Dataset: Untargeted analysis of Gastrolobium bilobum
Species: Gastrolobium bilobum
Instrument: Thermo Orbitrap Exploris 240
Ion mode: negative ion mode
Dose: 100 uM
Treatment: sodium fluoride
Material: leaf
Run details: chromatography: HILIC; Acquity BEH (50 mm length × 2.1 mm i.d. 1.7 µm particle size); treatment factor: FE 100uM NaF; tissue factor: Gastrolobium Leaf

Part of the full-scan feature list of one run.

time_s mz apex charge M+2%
20 229.9372 3.1e5 - -
20 129.9364 1.8e5 - -
20 194.9058 1.6e5 - -
20 188.9418 7.4e4 - -
20 196.0099 6.8e4 - -
20 307.1400 6.6e4 - -
20 168.9900 6.3e4 - -
20 227.0572 5.7e4 - -
20 173.0819 5.7e5 1 -
20 157.0506 3.8e5 - -
20 325.1844 1.7e5 - -
20 213.8793 1.2e5 - -
20 355.1583 8.1e4 - -
20 339.2000 7.0e4 - -
20 349.8671 6.9e4 - -
20 244.0438 6.0e4 - -
20 187.9418 6.0e5 - -
20 175.0612 5.3e5 1 -
20 117.0556 2.3e5 - -
20 326.1094 1.8e5 1 -
20 335.0774 1.7e5 1 -
20 361.0887 8.3e4 - -
20 247.0071 8.1e4 - -
20 258.9914 7.9e4 - -
20 299.0902 7.8e4 - -
20 390.1043 7.4e4 - -
20 215.8768 6.0e4 - -
20 311.1687 2.0e5 1 -
20 309.1192 1.4e5 1 -
20 216.9807 7.1e4 - -
21 117.0557 3.0e5 - -
21 199.9779 1.2e5 - -
21 181.0143 6.2e4 - -
21 254.9817 6.9e4 - -
21 448.0967 6.5e4 - -
21 158.0540 6.0e4 - -
21 182.9886 6.3e5 - -
21 389.1243 2.0e5 1 -
21 97.0659 8.5e4 - -
21 297.1530 1.1e5 - -
21 241.9888 5.5e4 - -
21 137.0357 2.2e5 - -
21 433.1910 1.2e5 - -
21 340.1183 1.2e5 - -
21 510.0888 8.7e4 1 -
21 415.1975 3.3e5 1 -
21 447.0933 2.2e5 - -
21 308.0922 1.4e5 - -
21 319.0282 5.7e4 - -
22 268.0311 1.1e5 - -
22 293.0810 9.6e4 - -
22 320.1002 4.8e5 1 -
22 432.1872 4.4e5 - -
22 257.1045 1.7e5 - -
22 169.8340 1.4e5 - -
22 371.0974 1.0e5 - -
22 303.1100 9.7e4 - -
22 405.1686 8.4e4 1 40
22 314.0130 8.1e4 - -
22 171.8315 6.7e4 - -
22 228.9941 3.5e5 - -
22 386.1208 6.3e4 - -
22 71.0138 3.3e5 - -
22 167.8367 9.2e4 - -
22 230.0282 7.6e4 - -
22 244.9757 6.2e4 - -
22 407.1843 1.1e5 - -
22 439.1611 8.2e4 - -
22 200.0200 5.7e4 - -
22 166.0510 4.8e5 1 -
22 320.0737 4.1e5 1 -
22 303.0835 1.4e5 - -
22 502.1567 8.4e4 - -
22 424.1360 8.2e4 - -
22 169.0507 7.4e4 - -
22 469.1713 6.1e4 - -
22 217.0653 5.9e4 - -
23 257.0780 1.4e5 - -
23 293.0548 1.3e5 - -
23 299.1013 9.5e4 - -
23 485.2008 8.3e4 - -
23 371.0708 7.6e4 - -
23 499.1798 6.7e4 - -
23 100.9336 6.7e5 - -
23 448.1825 5.8e5 1 -
23 431.1924 3.6e5 - -
23 193.0353 2.6e5 1 -
23 183.0066 1.2e5 - -
23 421.1642 9.2e4 - -
23 84.9512 7.9e4 - -
23 434.2033 6.6e5 1 6
23 417.2132 4.8e5 1 -
23 82.9541 2.2e5 - -
23 167.9318 1.2e5 - -
23 129.0193 1.0e5 - -
23 438.1279 6.8e4 - -
23 261.0228 1.6e5 - -
23 129.9758 9.8e4 - -
23 346.0780 9.4e4 - -
23 375.1326 8.2e4 - -
23 210.0255 2.3e5 - -
23 211.0612 1.2e5 - -
23 335.0709 6.7e4 - -
23 185.8656 1.2e5 - -
23 215.0926 5.9e4 - -
23 393.1321 5.6e4 - -
24 420.1513 4.8e5 1 -
24 191.8551 1.9e5 - -
24 403.1611 1.6e5 - -
24 346.1145 1.3e5 - -
24 141.8682 7.2e4 - -
24 187.0612 5.9e4 - -
24 207.9186 3.0e5 - -
24 319.1663 1.2e5 - -
24 163.9288 6.4e4 - -
24 257.8192 5.3e5 - -
24 197.8079 1.8e5 - -
24 259.8160 1.8e5 - -
24 199.8050 1.1e5 - -
24 366.8572 9.2e4 - -
24 229.9010 8.0e4 - -
24 255.8222 5.7e5 - -
24 212.8847 3.5e5 - -
24 186.8977 2.6e5 - -
24 213.8835 2.1e5 - -
24 261.8925 1.8e5 - -
24 168.8871 1.5e5 - -
24 297.8693 1.2e5 - -
24 188.8947 1.1e5 - -
24 299.8663 1.0e5 - -
24 194.8558 1.0e5 - -
24 196.8532 9.8e4 - -
24 292.8963 8.8e4 - -
24 153.8686 7.5e4 - -
24 222.8298 2.4e5 - -
24 249.1531 7.0e4 - -
24 197.8522 5.8e4 - -
24 224.9088 5.4e5 - -
24 221.8746 5.3e5 - -
24 223.8723 3.8e5 - -
24 224.8271 2.1e5 - -
24 284.8380 1.7e5 - -
24 316.9093 8.3e4 - -
24 226.8240 6.5e4 - -
25 426.1154 3.4e5 1 -
25 382.1620 3.1e5 1 -
25 282.8410 1.9e5 - -
25 368.9663 1.1e5 - -
25 225.8698 9.1e4 - -
25 231.0372 3.3e5 - -
25 168.0414 2.4e5 - -
25 363.1198 2.1e5 1 -
25 241.0830 1.6e5 - -
25 316.9209 1.6e5 - -
25 274.0569 9.6e4 - -
25 232.8586 8.1e4 - -
25 146.9690 7.7e4 - -
25 319.8886 7.7e4 - -
25 234.8556 7.5e4 - -
25 326.0729 7.3e4 - -
25 246.8644 5.8e4 - -
25 385.8477 1.5e5 - -
25 209.9490 1.2e5 - -
25 315.1086 1.2e5 - -
25 382.8396 2.6e5 - -
25 149.9135 2.6e5 - -
25 226.9092 1.8e5 - -
25 370.1256 1.2e5 - -
25 344.9536 9.4e4 - -
25 290.0702 8.8e4 - -
25 333.8992 8.0e4 - -
25 348.8690 7.8e4 - -
25 313.9350 7.4e4 - -
25 186.9058 2.4e5 - -
25 159.8868 1.9e5 - -
25 93.0206 1.7e5 - -
25 332.0988 1.0e5 - -
25 192.9195 1.0e5 - -
25 66.0098 9.2e4 - -
25 283.9887 8.3e4 - -
25 249.8920 4.0e5 - -
25 103.9208 1.4e5 - -
25 332.8953 1.4e5 - -
25 290.9082 1.2e5 - -
25 237.0364 1.1e5 - -
25 244.9037 8.9e4 - -
25 341.9428 8.0e4 - -
26 161.0819 1.3e5 - -
26 188.9041 1.3e5 - -
26 164.9380 1.1e5 - -
26 118.9241 7.7e4 - -
26 244.8968 6.9e5 - -
26 93.0079 5.1e5 - -
26 433.2080 1.9e5 - -
26 60.4752 8.9e4 - -
26 332.8840 7.5e4 - -
26 416.8197 7.5e4 - -
26 165.0193 5.6e5 - -
26 258.9017 2.1e5 - -
26 207.9065 1.6e5 - -
26 197.9066 1.2e5 - -
26 236.9091 7.9e4 - -
26 235.8752 7.4e4 - -
26 174.0407 7.3e4 - -
26 273.8834 4.7e5 - -
26 269.9064 2.9e5 - -
26 263.9175 1.3e5 - -
26 220.9269 9.0e4 - -
26 352.9921 8.3e4 - -
26 293.9431 1.5e5 - -
26 50.0224 9.1e4 - -
26 62.9854 3.9e5 - -
26 261.8746 1.5e5 - -
26 281.9428 1.3e5 - -
26 260.8974 4.4e5 - -
26 206.9101 1.6e5 - -
26 163.9178 1.1e5 - -
26 242.9065 8.7e4 - -
26 301.8914 7.2e4 - -
27 322.9503 3.1e5 - -
27 278.8648 3.0e5 - -
27 270.9916 1.3e5 - -
27 237.8864 9.3e4 - -
27 428.8449 8.4e4 - -
27 304.0869 3.6e5 - -
27 163.9120 2.0e5 - -
27 365.8494 1.3e5 - -
27 325.1845 1.0e5 - -
27 60.4752 8.8e4 - -
27 231.8832 8.3e4 - -
27 259.8777 4.8e5 - -
27 193.9108 1.8e5 - -
27 246.9273 1.4e5 - -
27 333.8990 9.2e4 - -
27 396.1512 5.8e5 - -
27 231.9430 5.7e5 - -
27 234.0619 5.0e5 - -
27 249.8488 5.0e5 - -
27 345.9748 2.0e5 - -
27 127.0765 1.4e5 - -
27 324.9474 1.4e5 - -
27 251.8896 1.1e5 - -
27 296.9344 7.6e4 - -
27 75.0087 6.7e4 - -
27 253.8429 5.9e4 - -
27 251.8459 3.4e5 - -
27 263.0158 2.8e5 - -
27 253.9888 1.4e5 - -
27 323.9532 1.3e5 - -
27 274.8727 8.0e4 - -
27 225.8701 7.5e4 - -
27 246.8951 3.6e5 - -
27 338.8753 1.8e5 - -
27 233.8785 1.9e5 - -
27 247.8993 1.6e5 - -
27 168.8871 8.8e4 - -
28 389.0636 2.0e5 - -
28 452.1200 1.0e5 - -
28 397.1548 9.3e4 - -
28 360.9157 7.3e4 - -
28 249.9222 2.3e5 - -
28 222.8740 1.1e5 - -
28 320.0735 9.7e4 - -
28 352.9925 9.4e4 - -
28 202.9290 8.7e4 - -
28 184.0324 8.5e4 - -
28 236.9091 7.9e4 - -
28 212.9108 7.3e4 - -
28 236.9527 6.2e4 - -
28 283.9886 9.1e4 - -
28 438.1283 2.5e5 - -
28 163.8974 1.2e5 - -
28 162.9138 5.5e5 - -
28 392.1562 1.0e5 - -
28 317.9267 9.8e4 - -
28 201.9061 9.4e4 - -
28 211.9214 7.3e4 - -
29 247.9175 2.6e5 - -
29 242.8873 8.9e4 - -
29 267.9099 6.0e4 - -
29 431.1923 3.4e5 1 -
29 243.8831 1.5e5 - -
29 177.9085 1.5e5 - -
29 399.8296 1.0e5 - -
29 191.0561 9.6e4 - -
29 60.4751 7.7e4 - -
29 103.9208 1.4e5 - -
29 320.1001 1.4e5 - -
29 142.9290 1.1e5 - -
29 246.8645 9.6e4 - -
29 191.0198 9.5e4 - -
29 416.8198 8.4e4 - -
29 190.9164 9.9e4 - -
29 192.9195 8.8e4 - -
29 299.8924 3.9e5 - -
29 334.8838 2.4e5 - -
29 433.2081 2.2e5 - -
29 283.9024 1.1e5 - -
29 278.0681 1.1e5 - -
29 279.9276 1.1e5 - -
29 219.9190 1.0e5 - -
29 50.0224 1.0e5 - -
29 237.8866 8.2e4 - -
29 301.8912 8.2e4 - -
29 118.9243 8.0e4 - -
29 193.0904 6.5e5 1 -
29 252.9162 1.4e5 - -
29 402.8376 1.3e5 - -
29 204.9320 1.3e5 - -
29 220.9271 9.9e4 - -
29 290.0703 9.4e4 - -
29 248.9019 8.7e4 - -
29 280.9076 8.2e4 - -
29 228.9048 7.2e4 - -
29 313.9352 1.2e5 - -
29 394.1720 1.1e5 - -
29 145.9187 7.6e4 - -
29 348.8692 7.2e4 - -
30 115.9208 2.5e5 - -
30 68.0016 1.2e5 - -
30 290.9084 1.0e5 - -
30 284.9009 1.0e5 - -
30 159.9191 2.7e5 - -
30 288.9113 2.5e5 - -
30 227.0546 1.7e5 - -
30 332.8841 8.5e4 - -
30 351.8606 6.2e4 - -
30 162.9138 6.2e5 - -
30 169.0215 1.7e5 - -
30 432.1880 1.7e5 - -
30 148.9702 1.0e5 - -
30 212.9107 9.6e4 - -
30 136.8917 2.2e5 - -
30 287.0886 1.8e5 - -
30 135.8948 8.6e4 - -
30 60.4751 7.8e4 - -
30 134.8947 5.6e5 - -
30 227.0607 1.1e5 - -
30 373.8086 9.4e4 - -
30 306.0836 8.3e4 - -
30 231.8834 8.8e4 - -
30 146.9220 5.9e4 - -
30 194.9058 2.6e5 - -
30 504.1726 1.9e5 1 -
30 405.0374 1.4e5 - -
30 232.8587 1.1e5 - -
30 248.9301 7.1e4 - -
30 346.0781 6.7e4 - -
30 234.8559 6.1e4 - -
31 311.8570 3.0e5 - -
31 448.1097 2.5e5 1 29
31 363.1199 1.6e5 - -
31 224.8713 1.2e5 - -
31 66.0098 9.6e4 - -
31 480.1152 6.7e4 - -
31 398.0666 6.4e4 - -
31 309.8601 6.9e5 - -
31 249.8488 5.8e5 - -
31 294.0765 2.8e5 1 -
31 231.0372 9.5e4 - -
31 319.8889 9.5e4 - -
31 251.8459 3.9e5 - -
31 308.1351 2.5e5 - -
31 426.1154 1.9e5 - -
31 253.8429 7.6e4 - -
31 204.0855 7.6e4 - -
31 225.8701 6.1e4 - -
31 168.0415 9.8e4 - -
31 231.9243 5.7e4 - -
31 418.0992 5.1e5 - -
31 224.8270 3.3e5 - -
31 434.2029 1.5e5 - -
31 284.8380 1.5e5 - -
31 294.0469 9.5e4 - -
31 385.1143 7.8e4 - -
31 197.8522 5.6e4 - -
31 222.8298 3.3e5 - -
31 188.8947 7.8e4 - -
31 420.1053 6.7e4 - -
32 282.8411 2.2e5 - -
32 261.8925 1.6e5 - -
32 226.8240 1.3e5 - -
32 383.8476 6.9e4 - -
32 195.8552 5.8e4 - -
32 231.0809 2.4e5 - -
32 197.8080 2.3e5 - -
32 195.8108 2.2e5 - -
32 212.8847 2.2e5 - -
32 299.8662 2.0e5 - -
32 186.8977 1.7e5 - -
32 263.8898 1.5e5 - -
32 266.0452 1.5e5 - -
32 229.9010 1.4e5 - -
32 199.8050 1.3e5 - -
32 419.1026 1.3e5 - -
32 366.8572 9.3e4 - -
32 301.8633 7.4e4 - -
32 256.8220 6.1e4 - -
32 255.8222 5.8e5 - -
32 257.8192 5.8e5 - -
